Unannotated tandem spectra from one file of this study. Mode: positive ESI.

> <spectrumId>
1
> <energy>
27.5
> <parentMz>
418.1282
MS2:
292.096 -> I=3
320.092 -> I=100
418.128 -> I=29

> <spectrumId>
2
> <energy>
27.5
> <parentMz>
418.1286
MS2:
292.097 -> I=4
320.092 -> I=100
418.128 -> I=26

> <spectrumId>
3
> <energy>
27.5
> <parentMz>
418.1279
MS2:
292.097 -> I=3
320.091 -> I=100
418.128 -> I=29

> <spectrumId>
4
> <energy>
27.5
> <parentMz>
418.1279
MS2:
292.097 -> I=4
320.092 -> I=100
418.128 -> I=30

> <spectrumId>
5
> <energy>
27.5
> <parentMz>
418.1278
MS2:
292.096 -> I=3
320.092 -> I=100
418.128 -> I=29

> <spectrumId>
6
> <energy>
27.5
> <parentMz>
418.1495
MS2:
215.094 -> I=32
267.089 -> I=100
282.112 -> I=95
310.107 -> I=83
336.086 -> I=43
340.118 -> I=39
342.134 -> I=51
368.113 -> I=84
386.123 -> I=86
418.154 -> I=63

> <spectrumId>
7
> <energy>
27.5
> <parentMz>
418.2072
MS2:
121.065 -> I=100
138.092 -> I=33

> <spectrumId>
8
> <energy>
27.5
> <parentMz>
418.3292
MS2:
124.040 -> I=5
302.245 -> I=85
302.278 -> I=3
356.352 -> I=16
418.330 -> I=100

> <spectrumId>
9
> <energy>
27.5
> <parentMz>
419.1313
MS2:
70.066 -> I=1
72.081 -> I=1
86.097 -> I=1
99.045 -> I=1
113.071 -> I=1
166.972 -> I=1
187.145 -> I=1
237.109 -> I=1
324.047 -> I=1
419.131 -> I=100

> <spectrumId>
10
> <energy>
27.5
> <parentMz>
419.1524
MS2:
257.100 -> I=1
419.152 -> I=100

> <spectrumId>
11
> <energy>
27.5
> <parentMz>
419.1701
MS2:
55.019 -> I=35
131.049 -> I=19
163.075 -> I=19
167.070 -> I=50
177.055 -> I=29
181.050 -> I=100
191.070 -> I=83
209.081 -> I=47
321.095 -> I=31
401.159 -> I=19

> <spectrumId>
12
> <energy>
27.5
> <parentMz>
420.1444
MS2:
320.092 -> I=8
322.108 -> I=8
334.106 -> I=13
359.117 -> I=8
360.086 -> I=22
362.102 -> I=59
376.117 -> I=19
388.117 -> I=33
390.096 -> I=11
420.141 -> I=100

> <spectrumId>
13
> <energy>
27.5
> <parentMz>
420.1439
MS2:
157.065 -> I=17
187.075 -> I=9
204.066 -> I=32
206.080 -> I=5
320.092 -> I=69
334.108 -> I=5
336.123 -> I=15
402.134 -> I=9
404.147 -> I=5
420.140 -> I=100

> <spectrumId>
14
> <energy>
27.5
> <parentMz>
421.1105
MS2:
74.061 -> I=1
84.081 -> I=1
86.097 -> I=2
97.028 -> I=1
99.044 -> I=1
110.060 -> I=1
136.062 -> I=1
276.264 -> I=1
323.155 -> I=1
421.110 -> I=100

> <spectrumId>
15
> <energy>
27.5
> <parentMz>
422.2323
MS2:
333.135 -> I=12
336.123 -> I=22
346.144 -> I=7
350.139 -> I=12
351.146 -> I=22
364.154 -> I=24
378.169 -> I=8
390.207 -> I=13
392.187 -> I=20
422.236 -> I=100

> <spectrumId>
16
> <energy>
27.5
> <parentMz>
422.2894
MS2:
57.071 -> I=4
67.055 -> I=4
69.070 -> I=5
81.070 -> I=5
95.086 -> I=4
112.040 -> I=19
124.076 -> I=17
140.034 -> I=100
422.287 -> I=99

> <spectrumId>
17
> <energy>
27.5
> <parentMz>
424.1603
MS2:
99.045 -> I=45
107.050 -> I=77
120.045 -> I=39
123.044 -> I=35
125.047 -> I=64
136.076 -> I=32
165.055 -> I=32
166.050 -> I=29
406.150 -> I=100
424.156 -> I=74

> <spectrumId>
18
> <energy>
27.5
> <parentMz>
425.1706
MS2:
58.066 -> I=100
281.081 -> I=5
296.104 -> I=6
341.162 -> I=33
425.171 -> I=41

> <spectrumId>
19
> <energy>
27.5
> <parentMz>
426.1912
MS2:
58.066 -> I=100
239.070 -> I=26
253.086 -> I=17
281.081 -> I=20
381.133 -> I=14
426.191 -> I=97

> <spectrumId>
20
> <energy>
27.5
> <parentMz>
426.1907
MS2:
58.066 -> I=100
239.070 -> I=24
253.086 -> I=18
281.081 -> I=25
381.133 -> I=13
426.193 -> I=91

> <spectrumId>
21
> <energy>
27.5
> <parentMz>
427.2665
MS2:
165.091 -> I=5
181.086 -> I=15
190.063 -> I=4
199.075 -> I=6
205.086 -> I=8
305.117 -> I=5
321.113 -> I=8
336.134 -> I=8
367.152 -> I=7
427.267 -> I=100

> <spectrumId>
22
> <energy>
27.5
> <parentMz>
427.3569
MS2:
69.071 -> I=40
81.071 -> I=25
95.086 -> I=47
109.102 -> I=41
111.081 -> I=30
119.086 -> I=27
121.101 -> I=23
147.117 -> I=25
409.348 -> I=100
427.361 -> I=51

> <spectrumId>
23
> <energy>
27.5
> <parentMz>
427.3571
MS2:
69.071 -> I=36
81.071 -> I=41
95.086 -> I=55
107.086 -> I=21
109.102 -> I=45
111.081 -> I=27
119.086 -> I=33
123.117 -> I=20
409.347 -> I=100
427.361 -> I=52

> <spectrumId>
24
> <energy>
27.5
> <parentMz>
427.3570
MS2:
57.071 -> I=22
70.908 -> I=11
325.170 -> I=15
396.881 -> I=14
415.333 -> I=12
427.358 -> I=100

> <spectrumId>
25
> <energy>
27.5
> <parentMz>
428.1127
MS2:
58.066 -> I=2
278.081 -> I=1
279.084 -> I=1
320.092 -> I=2
334.110 -> I=1
400.118 -> I=1
410.099 -> I=1
413.089 -> I=1
428.113 -> I=100

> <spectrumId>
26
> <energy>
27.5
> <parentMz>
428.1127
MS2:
58.066 -> I=2
278.081 -> I=1
279.084 -> I=1
320.092 -> I=2
334.110 -> I=1
400.118 -> I=1
410.099 -> I=1
413.089 -> I=1
428.113 -> I=100

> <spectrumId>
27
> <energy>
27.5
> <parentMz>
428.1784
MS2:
181.086 -> I=95
182.089 -> I=66
200.078 -> I=35
205.086 -> I=38
206.089 -> I=45
306.119 -> I=51
322.116 -> I=63
336.132 -> I=39
337.139 -> I=80
368.158 -> I=100

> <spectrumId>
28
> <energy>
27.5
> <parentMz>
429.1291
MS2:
226.086 -> I=11
226.107 -> I=1
357.108 -> I=3
429.129 -> I=100

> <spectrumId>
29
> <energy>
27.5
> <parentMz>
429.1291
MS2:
226.086 -> I=11
226.107 -> I=1
357.108 -> I=3
429.129 -> I=100

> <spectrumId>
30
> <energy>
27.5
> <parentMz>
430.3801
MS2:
136.088 -> I=7
164.083 -> I=43
165.091 -> I=100
205.122 -> I=7
430.380 -> I=72

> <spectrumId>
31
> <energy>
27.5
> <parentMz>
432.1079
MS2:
98.984 -> I=9
260.209 -> I=11
334.246 -> I=12
354.076 -> I=9
358.071 -> I=92
361.086 -> I=23
391.134 -> I=28
399.073 -> I=16
402.061 -> I=27
432.107 -> I=100

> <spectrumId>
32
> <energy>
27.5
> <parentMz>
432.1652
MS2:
229.110 -> I=36
280.097 -> I=63
281.105 -> I=35
296.128 -> I=87
324.123 -> I=65
351.111 -> I=40
354.133 -> I=53
382.129 -> I=100
400.139 -> I=56
432.171 -> I=57

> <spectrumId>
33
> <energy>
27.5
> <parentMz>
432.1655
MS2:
270.112 -> I=100
432.165 -> I=45

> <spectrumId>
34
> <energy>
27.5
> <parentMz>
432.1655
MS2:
270.112 -> I=100
432.165 -> I=45

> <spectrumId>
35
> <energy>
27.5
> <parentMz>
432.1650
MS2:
270.112 -> I=100
432.165 -> I=44

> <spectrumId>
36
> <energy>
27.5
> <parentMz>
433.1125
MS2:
271.060 -> I=100
433.112 -> I=10

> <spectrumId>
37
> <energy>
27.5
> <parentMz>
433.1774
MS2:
119.086 -> I=100
157.016 -> I=4
189.006 -> I=4
351.146 -> I=18
369.157 -> I=5

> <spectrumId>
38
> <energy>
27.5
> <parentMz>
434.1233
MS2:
308.091 -> I=4
336.087 -> I=100
406.128 -> I=44
434.124 -> I=70

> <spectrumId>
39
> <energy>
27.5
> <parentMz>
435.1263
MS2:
58.048 -> I=2
73.970 -> I=3
79.008 -> I=3
124.110 -> I=3
435.125 -> I=100

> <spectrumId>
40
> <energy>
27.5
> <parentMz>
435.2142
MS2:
95.086 -> I=2
98.985 -> I=2
145.101 -> I=2
155.010 -> I=2
155.069 -> I=2
219.079 -> I=2
224.125 -> I=2
329.325 -> I=2
336.123 -> I=3
435.215 -> I=100

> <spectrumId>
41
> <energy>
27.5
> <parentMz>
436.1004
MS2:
53.935 -> I=1
78.886 -> I=1
223.060 -> I=5
320.090 -> I=1
336.125 -> I=1
418.084 -> I=1
436.100 -> I=100

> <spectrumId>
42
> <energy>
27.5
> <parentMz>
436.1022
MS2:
292.097 -> I=4
320.092 -> I=100
322.107 -> I=3
436.099 -> I=20

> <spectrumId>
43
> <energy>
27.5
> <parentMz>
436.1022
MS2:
292.097 -> I=4
320.092 -> I=100
322.107 -> I=3
436.099 -> I=20

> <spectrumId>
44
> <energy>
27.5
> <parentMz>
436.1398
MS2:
292.097 -> I=3
320.092 -> I=100
436.138 -> I=20

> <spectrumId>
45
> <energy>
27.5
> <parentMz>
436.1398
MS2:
292.097 -> I=3
320.092 -> I=100
436.138 -> I=20

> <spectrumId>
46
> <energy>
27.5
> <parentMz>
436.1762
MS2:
292.097 -> I=10
320.092 -> I=56
321.099 -> I=34
323.115 -> I=5
336.123 -> I=100
337.129 -> I=5
338.101 -> I=9
338.137 -> I=15
352.155 -> I=8
436.173 -> I=61

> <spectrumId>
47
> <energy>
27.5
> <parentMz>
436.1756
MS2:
292.098 -> I=7
320.092 -> I=100
321.100 -> I=16
322.103 -> I=6
323.115 -> I=9
336.123 -> I=63
337.127 -> I=4
338.138 -> I=26
352.154 -> I=5
436.171 -> I=64

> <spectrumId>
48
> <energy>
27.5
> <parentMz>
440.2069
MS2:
58.066 -> I=100
164.070 -> I=9
167.070 -> I=14
281.080 -> I=15
296.104 -> I=28
322.107 -> I=11
323.115 -> I=24
338.139 -> I=65
341.162 -> I=16
440.210 -> I=90

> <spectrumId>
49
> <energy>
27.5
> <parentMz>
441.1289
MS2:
367.092 -> I=100
441.128 -> I=9

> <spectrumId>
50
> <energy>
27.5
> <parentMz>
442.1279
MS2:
308.090 -> I=5
320.092 -> I=48
334.105 -> I=5
342.108 -> I=6
371.115 -> I=53
399.110 -> I=8
400.118 -> I=37
414.133 -> I=13
426.138 -> I=5
442.123 -> I=100

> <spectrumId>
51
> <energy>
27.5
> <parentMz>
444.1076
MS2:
357.062 -> I=15
370.071 -> I=100
372.086 -> I=34
384.086 -> I=21
385.094 -> I=16
400.115 -> I=79
414.133 -> I=22
428.153 -> I=22
429.158 -> I=18
444.107 -> I=59

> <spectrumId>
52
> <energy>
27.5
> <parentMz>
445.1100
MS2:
72.084 -> I=2
84.081 -> I=2
91.129 -> I=2
126.043 -> I=2
166.087 -> I=4
167.090 -> I=4
287.055 -> I=2
302.719 -> I=2
445.111 -> I=100

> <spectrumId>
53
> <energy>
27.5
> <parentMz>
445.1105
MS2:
56.921 -> I=1
165.008 -> I=2
208.972 -> I=2
445.111 -> I=100

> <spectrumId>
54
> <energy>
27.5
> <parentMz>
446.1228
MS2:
320.092 -> I=100

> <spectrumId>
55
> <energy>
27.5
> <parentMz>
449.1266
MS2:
157.035 -> I=1
175.058 -> I=6
193.056 -> I=1
235.066 -> I=4
247.065 -> I=1
286.108 -> I=1
287.110 -> I=6
297.057 -> I=1
337.107 -> I=19
449.126 -> I=100

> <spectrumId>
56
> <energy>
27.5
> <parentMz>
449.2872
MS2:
58.031 -> I=1
64.902 -> I=1
67.055 -> I=1
88.973 -> I=1
137.097 -> I=1
155.011 -> I=2
186.204 -> I=1
330.402 -> I=1
449.287 -> I=100

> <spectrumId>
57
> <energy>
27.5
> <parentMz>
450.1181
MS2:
191.073 -> I=9
220.076 -> I=10
278.081 -> I=17
290.081 -> I=11
294.113 -> I=8
304.061 -> I=10
318.076 -> I=16
319.084 -> I=64
334.107 -> I=100
450.116 -> I=78

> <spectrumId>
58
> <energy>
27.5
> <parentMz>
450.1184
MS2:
320.092 -> I=100
322.106 -> I=4
323.115 -> I=8
336.122 -> I=4
337.127 -> I=5
338.138 -> I=21
352.154 -> I=10
364.153 -> I=3
450.117 -> I=32

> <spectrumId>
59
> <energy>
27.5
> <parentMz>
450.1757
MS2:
58.066 -> I=100
432.165 -> I=15
450.175 -> I=19

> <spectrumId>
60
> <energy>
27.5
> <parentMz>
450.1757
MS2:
58.066 -> I=100
432.165 -> I=15
450.175 -> I=19

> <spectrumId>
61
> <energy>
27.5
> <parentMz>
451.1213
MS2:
85.029 -> I=1
89.042 -> I=1
90.056 -> I=1
140.149 -> I=1
222.814 -> I=1
288.099 -> I=1
303.091 -> I=2
319.083 -> I=1
415.913 -> I=1
451.121 -> I=100

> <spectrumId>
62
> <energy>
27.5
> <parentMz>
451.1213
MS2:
85.029 -> I=1
89.042 -> I=1
90.056 -> I=1
140.149 -> I=1
222.814 -> I=1
288.099 -> I=1
303.091 -> I=2
319.083 -> I=1
415.913 -> I=1
451.121 -> I=100

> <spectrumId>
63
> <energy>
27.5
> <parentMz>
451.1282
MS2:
137.060 -> I=1
306.075 -> I=1
307.085 -> I=3
310.070 -> I=2
320.089 -> I=1
322.104 -> I=1
336.123 -> I=3
337.125 -> I=4
423.132 -> I=1
451.129 -> I=100

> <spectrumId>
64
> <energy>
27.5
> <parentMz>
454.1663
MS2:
176.071 -> I=14
290.081 -> I=10
304.060 -> I=9
318.076 -> I=11
319.084 -> I=51
323.114 -> I=5
334.107 -> I=100
338.138 -> I=11
340.144 -> I=7
454.163 -> I=47

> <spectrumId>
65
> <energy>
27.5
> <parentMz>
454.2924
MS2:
282.279 -> I=100

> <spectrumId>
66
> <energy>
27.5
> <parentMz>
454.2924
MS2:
282.279 -> I=100

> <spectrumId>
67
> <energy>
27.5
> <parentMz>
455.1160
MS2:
161.030 -> I=1
245.051 -> I=1
400.926 -> I=1
414.033 -> I=1
455.116 -> I=100

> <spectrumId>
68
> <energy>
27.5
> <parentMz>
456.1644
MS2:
58.066 -> I=60
296.105 -> I=5
309.100 -> I=32
324.123 -> I=100
358.127 -> I=3
396.143 -> I=8

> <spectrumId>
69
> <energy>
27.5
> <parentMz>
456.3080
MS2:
56.050 -> I=7
57.071 -> I=6
71.086 -> I=5
74.061 -> I=100
75.045 -> I=5
85.102 -> I=3
92.071 -> I=7
172.037 -> I=5
456.308 -> I=41

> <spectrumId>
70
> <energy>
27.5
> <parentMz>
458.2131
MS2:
58.066 -> I=4
162.103 -> I=9
296.092 -> I=18
296.160 -> I=100
458.213 -> I=45

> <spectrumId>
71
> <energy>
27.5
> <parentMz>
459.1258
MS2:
57.035 -> I=1
246.830 -> I=1
297.085 -> I=4
459.126 -> I=100

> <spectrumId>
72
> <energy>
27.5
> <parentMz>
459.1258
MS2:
57.035 -> I=1
246.830 -> I=1
297.085 -> I=4
459.126 -> I=100

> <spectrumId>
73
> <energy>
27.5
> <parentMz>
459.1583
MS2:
188.071 -> I=8
190.086 -> I=98
202.086 -> I=33
297.093 -> I=4
297.163 -> I=6
324.123 -> I=19
338.138 -> I=38
339.146 -> I=12
372.126 -> I=7
459.158 -> I=100

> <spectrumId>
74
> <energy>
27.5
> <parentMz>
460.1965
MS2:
151.075 -> I=38
175.075 -> I=25
293.118 -> I=11
309.111 -> I=13
320.091 -> I=100
324.135 -> I=45
336.129 -> I=9
342.144 -> I=12
395.148 -> I=16
413.161 -> I=10

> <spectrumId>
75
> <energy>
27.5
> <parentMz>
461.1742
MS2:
58.066 -> I=17
190.086 -> I=13
281.081 -> I=30
295.042 -> I=7
295.097 -> I=5
296.104 -> I=69
327.068 -> I=16
344.148 -> I=9
416.116 -> I=5
461.176 -> I=100

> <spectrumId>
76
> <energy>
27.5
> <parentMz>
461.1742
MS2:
58.066 -> I=17
190.086 -> I=13
281.081 -> I=30
295.042 -> I=7
295.097 -> I=5
296.104 -> I=69
327.068 -> I=16
344.148 -> I=9
416.116 -> I=5
461.176 -> I=100

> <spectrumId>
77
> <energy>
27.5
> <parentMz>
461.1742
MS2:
58.066 -> I=17
190.086 -> I=13
281.081 -> I=30
295.042 -> I=7
295.097 -> I=5
296.104 -> I=69
327.068 -> I=16
344.148 -> I=9
416.116 -> I=5
461.176 -> I=100

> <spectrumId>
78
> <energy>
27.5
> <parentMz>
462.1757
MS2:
121.065 -> I=4
285.099 -> I=20
300.123 -> I=100
462.173 -> I=55

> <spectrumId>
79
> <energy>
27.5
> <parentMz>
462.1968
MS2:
87.045 -> I=22
98.061 -> I=22
99.045 -> I=38
121.065 -> I=33
176.071 -> I=73
194.081 -> I=63
300.160 -> I=24
426.176 -> I=23
444.186 -> I=29
462.203 -> I=100

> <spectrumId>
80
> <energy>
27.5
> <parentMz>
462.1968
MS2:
87.045 -> I=22
98.061 -> I=22
99.045 -> I=38
121.065 -> I=33
176.071 -> I=73
194.081 -> I=63
300.160 -> I=24
426.176 -> I=23
444.186 -> I=29
462.203 -> I=100

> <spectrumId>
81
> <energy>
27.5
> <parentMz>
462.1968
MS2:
87.045 -> I=22
98.061 -> I=22
99.045 -> I=38
121.065 -> I=33
176.071 -> I=73
194.081 -> I=63
300.160 -> I=24
426.176 -> I=23
444.186 -> I=29
462.203 -> I=100

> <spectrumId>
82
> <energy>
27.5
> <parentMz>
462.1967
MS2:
58.066 -> I=21
85.029 -> I=22
97.029 -> I=10
107.050 -> I=9
121.065 -> I=100
150.091 -> I=23
264.122 -> I=10
282.133 -> I=57
300.160 -> I=15
444.187 -> I=58

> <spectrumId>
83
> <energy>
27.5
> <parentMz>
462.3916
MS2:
70.066 -> I=4
146.117 -> I=2
182.154 -> I=5
194.115 -> I=76
356.352 -> I=11
400.377 -> I=6
462.392 -> I=100

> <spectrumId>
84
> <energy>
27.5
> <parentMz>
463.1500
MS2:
190.050 -> I=48
320.088 -> I=7
321.098 -> I=5
334.070 -> I=13
336.122 -> I=9
348.084 -> I=5
349.096 -> I=6
363.098 -> I=49
364.082 -> I=7
463.149 -> I=100

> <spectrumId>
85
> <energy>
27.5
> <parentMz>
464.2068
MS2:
71.086 -> I=38
72.045 -> I=4
99.081 -> I=11
213.078 -> I=11
333.100 -> I=3
350.103 -> I=7
351.110 -> I=22
365.127 -> I=27
366.134 -> I=52
464.207 -> I=100

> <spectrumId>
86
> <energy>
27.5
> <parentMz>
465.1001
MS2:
98.976 -> I=1
122.060 -> I=1
140.070 -> I=1
164.070 -> I=5
182.974 -> I=1
200.984 -> I=5
218.993 -> I=2
303.014 -> I=1
312.987 -> I=1
465.100 -> I=100

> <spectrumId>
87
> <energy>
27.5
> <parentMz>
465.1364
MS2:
105.063 -> I=1
176.156 -> I=1
232.102 -> I=1
234.792 -> I=1
245.050 -> I=1
322.374 -> I=1
331.928 -> I=1
356.059 -> I=1
465.137 -> I=100

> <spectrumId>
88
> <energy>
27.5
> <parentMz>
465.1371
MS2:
144.131 -> I=1
177.007 -> I=1
236.092 -> I=2
238.292 -> I=1
465.136 -> I=100

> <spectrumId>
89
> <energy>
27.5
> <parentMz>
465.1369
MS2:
83.057 -> I=1
123.016 -> I=1
465.137 -> I=100

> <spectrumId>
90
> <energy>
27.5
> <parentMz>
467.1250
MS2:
90.902 -> I=21
187.045 -> I=30
229.056 -> I=37
233.848 -> I=32
275.061 -> I=100
293.072 -> I=32
299.254 -> I=26
306.884 -> I=26
407.102 -> I=54

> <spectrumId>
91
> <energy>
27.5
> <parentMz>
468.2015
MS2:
149.060 -> I=19
176.071 -> I=52
192.065 -> I=54
194.082 -> I=14
216.114 -> I=26
231.138 -> I=14
259.133 -> I=28
338.137 -> I=26
352.154 -> I=14
468.198 -> I=100

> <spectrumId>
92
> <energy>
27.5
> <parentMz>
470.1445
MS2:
308.092 -> I=100
470.144 -> I=24

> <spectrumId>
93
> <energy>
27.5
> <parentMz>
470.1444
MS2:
308.092 -> I=100
470.145 -> I=23

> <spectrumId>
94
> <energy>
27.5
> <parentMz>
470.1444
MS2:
308.091 -> I=100
470.143 -> I=23

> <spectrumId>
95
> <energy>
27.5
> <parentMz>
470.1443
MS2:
308.092 -> I=100
470.144 -> I=26

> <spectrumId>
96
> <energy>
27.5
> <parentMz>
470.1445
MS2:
308.092 -> I=100
470.144 -> I=22

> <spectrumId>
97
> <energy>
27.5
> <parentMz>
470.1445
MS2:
308.092 -> I=100
470.144 -> I=27

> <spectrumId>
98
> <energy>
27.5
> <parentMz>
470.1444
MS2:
308.092 -> I=100
470.144 -> I=25

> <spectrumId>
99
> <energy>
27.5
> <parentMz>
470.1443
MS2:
308.091 -> I=100
470.144 -> I=27

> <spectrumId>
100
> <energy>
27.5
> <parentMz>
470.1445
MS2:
308.092 -> I=100
470.144 -> I=27

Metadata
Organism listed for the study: Coptis chinensis
Mass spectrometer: Q Exactive
Study: Reference metabolome of Coptis chinensis, several tissues, redundant spectra removed
